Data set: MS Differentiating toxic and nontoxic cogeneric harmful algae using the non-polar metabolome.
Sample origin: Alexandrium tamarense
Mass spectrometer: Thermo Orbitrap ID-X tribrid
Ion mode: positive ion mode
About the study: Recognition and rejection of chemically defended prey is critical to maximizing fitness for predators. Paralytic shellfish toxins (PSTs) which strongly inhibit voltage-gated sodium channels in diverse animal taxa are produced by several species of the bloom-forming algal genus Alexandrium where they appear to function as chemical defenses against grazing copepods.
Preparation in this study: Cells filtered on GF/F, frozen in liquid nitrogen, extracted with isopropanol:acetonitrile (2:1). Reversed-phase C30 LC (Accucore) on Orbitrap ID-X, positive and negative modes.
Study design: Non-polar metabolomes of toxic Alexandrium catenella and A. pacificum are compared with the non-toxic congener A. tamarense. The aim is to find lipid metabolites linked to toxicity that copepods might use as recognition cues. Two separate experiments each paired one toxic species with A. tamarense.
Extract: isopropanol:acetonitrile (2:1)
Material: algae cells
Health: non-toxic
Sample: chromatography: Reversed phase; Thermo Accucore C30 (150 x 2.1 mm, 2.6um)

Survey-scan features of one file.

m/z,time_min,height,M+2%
223.989,0.73,2.4e6,-
242.000,0.73,1.9e6,-
284.047,0.73,1.2e6,-
265.016,0.73,1.1e6,-
152.036,0.73,6.4e5,-
252.144,0.73,6.2e5,-
250.950,0.73,5.9e5,-
243.997,0.73,5.1e5,-
171.067,0.73,4.8e5,-
157.058,0.73,4.7e5,-
298.012,0.73,1.1e6,-
195.061,0.73,7.5e5,-
166.065,0.73,6.8e5,-
570.359,0.73,5.8e5,-
179.074,0.73,5.0e5,-
190.056,0.73,4.8e5,-
380.995,0.73,4.6e5,-
155.031,0.73,4.1e5,-
308.909,0.73,3.6e5,-
152.071,0.73,3.2e5,-
174.149,0.73,3.1e5,-
318.937,0.73,3.0e5,-
192.159,0.74,1.8e6,-
228.057,0.74,1.7e6,-
335.002,0.74,1.6e6,25
180.102,0.74,1.5e6,-
324.973,0.74,1.1e6,-
267.014,0.74,1.1e6,28
285.025,0.74,1.1e6,29
245.113,0.74,1.1e6,-
202.180,0.74,9.6e5,-
658.411,0.74,9.6e5,-
308.041,0.74,9.6e5,-
160.133,0.74,9.4e5,-
210.992,0.74,8.9e5,-
636.398,0.74,8.4e5,-
327.072,0.74,6.8e5,-
326.970,0.74,6.4e5,-
724.451,0.74,6.3e5,-
314.944,0.74,5.5e5,-
746.464,0.74,5.5e5,-
202.042,0.74,5.3e5,-
203.062,0.74,5.2e5,-
166.086,0.74,4.7e5,-
193.089,0.74,4.7e5,-
212.990,0.74,4.1e5,-
316.941,0.74,4.0e5,-
423.275,0.74,3.6e5,-
438.953,0.74,3.6e5,-
768.477,0.74,3.4e5,-
790.490,0.74,3.1e5,-
165.059,0.74,3.0e5,-
812.503,0.74,2.9e5,-
638.876,0.74,2.7e5,-
569.314,0.75,2.3e6,-
331.008,0.75,2.3e6,91
245.067,0.75,2.2e6,37
285.015,0.75,2.0e6,79
613.341,0.75,1.9e6,-
260.113,0.75,1.7e6,-
657.367,0.75,1.6e6,-
701.393,0.75,1.3e6,-
380.935,0.75,1.0e6,65
200.964,0.75,9.4e5,-
221.021,0.75,9.3e5,-
872.542,0.75,7.7e5,-
745.419,0.75,7.6e5,-
295.044,0.75,7.1e5,-
202.961,0.75,7.0e5,-
592.372,0.75,6.7e5,-
181.108,0.75,6.5e5,-
375.980,0.75,6.5e5,-
702.438,0.75,5.8e5,-
378.938,0.75,5.3e5,-
390.964,0.75,5.2e5,-
789.446,0.75,4.9e5,-
268.083,0.75,4.8e5,-
445.288,0.75,4.7e5,-
231.049,0.75,4.4e5,-
960.595,0.75,4.4e5,-
322.976,0.75,4.3e5,-
388.967,0.75,4.0e5,-
401.262,0.75,3.9e5,-
373.983,0.75,3.9e5,-
323.135,0.75,3.7e5,-
320.979,0.75,3.6e5,-
203.022,0.75,3.6e5,-
236.079,0.75,3.4e5,-
377.977,0.75,3.4e5,-
833.471,0.75,3.3e5,-
526.333,0.75,3.2e5,-
444.988,0.75,3.1e5,-
297.041,0.75,2.8e5,-
504.320,0.75,2.7e5,-
264.079,0.75,2.7e5,-
305.157,0.76,2.8e6,-
525.288,0.76,2.8e6,-
481.262,0.76,2.6e6,-
312.109,0.76,2.0e6,26
828.516,0.76,1.3e6,-
455.017,0.76,1.1e6,83
680.424,0.76,8.8e5,-
180.095,0.76,8.5e5,-
277.045,0.76,7.4e5,-
614.385,0.76,6.3e5,-
916.569,0.76,5.1e5,-
315.103,0.76,4.9e5,-
459.280,0.76,4.4e5,-
548.346,0.76,4.3e5,-
379.249,0.76,4.0e5,-
533.340,0.76,3.3e5,-
511.327,0.76,3.2e5,-
294.170,0.76,3.1e5,-
512.976,0.76,3.1e5,-
503.306,0.76,2.9e5,-
784.490,0.77,2.0e6,9
495.278,0.77,1.8e6,-
407.028,0.77,1.4e6,-
539.304,0.77,1.4e6,-
405.031,0.77,1.1e6,-
261.131,0.77,1.1e6,-
627.356,0.77,1.0e6,-
415.254,0.77,9.6e5,-
409.183,0.77,9.5e5,-
315.101,0.77,7.8e5,-
453.210,0.77,7.2e5,-
497.236,0.77,6.9e5,-
409.025,0.77,6.0e5,-
345.031,0.77,5.9e5,-
671.383,0.77,4.6e5,-
585.288,0.77,4.3e5,-
629.315,0.77,4.1e5,-
391.026,0.77,4.0e5,-
217.105,0.77,3.1e5,-
176.092,0.77,3.0e5,-
319.173,0.78,2.7e6,-
798.506,0.78,2.7e6,-
300.202,0.78,2.3e6,-
371.228,0.78,2.1e6,-
451.251,0.78,2.0e6,-
465.046,0.78,1.8e6,54
842.532,0.78,1.2e6,-
239.149,0.78,1.2e6,-
583.330,0.78,9.4e5,-
200.165,0.78,8.8e5,-
701.494,0.78,7.5e5,-
365.157,0.78,6.9e5,-
886.558,0.78,6.4e5,-
541.262,0.78,5.4e5,-
643.330,0.78,5.1e5,-
475.325,0.78,4.0e5,-
930.584,0.78,3.9e5,-
275.147,0.78,3.4e5,-
423.199,0.79,2.4e6,-
430.301,0.79,1.5e6,-
467.225,0.79,1.3e6,-
511.251,0.79,1.2e6,-
335.147,0.79,1.0e6,-
372.259,0.79,9.9e5,-
429.269,0.79,8.0e5,-
696.538,0.79,7.3e5,-
430.283,0.79,7.1e5,-
170.110,0.79,6.9e5,-
241.079,0.79,6.8e5,-
555.278,0.79,6.7e5,-
518.353,0.79,6.3e5,-
173.448,0.79,5.9e5,-
386.257,0.79,5.9e5,-
599.304,0.79,5.7e5,-
328.233,0.79,5.3e5,-
416.285,0.79,5.1e5,-
562.380,0.79,5.0e5,-
504.338,0.79,4.0e5,-
473.295,0.79,3.8e5,-
579.026,0.79,3.1e5,-
195.123,0.79,3.1e5,-
401.764,0.79,3.0e5,-
452.296,0.79,2.9e5,-
489.314,0.79,2.6e5,-
386.275,0.80,2.3e6,-
216.123,0.80,2.2e6,-
342.249,0.80,1.9e6,-
253.165,0.80,1.5e6,-
329.134,0.80,9.2e5,-
408.270,0.80,8.8e5,-
270.191,0.80,8.3e5,-
474.327,0.80,8.0e5,-
173.449,0.80,6.9e5,-
322.138,0.80,5.8e5,-
460.312,0.80,5.2e5,-
230.139,0.80,5.0e5,-
186.112,0.80,4.7e5,-
905.680,0.80,4.7e5,-
333.129,0.80,3.5e5,-
256.082,0.80,3.4e5,-
255.096,0.80,3.0e5,-
548.364,0.80,2.7e5,-
724.570,0.81,7.6e5,-
453.845,0.81,6.7e5,-
242.139,0.81,5.6e5,-
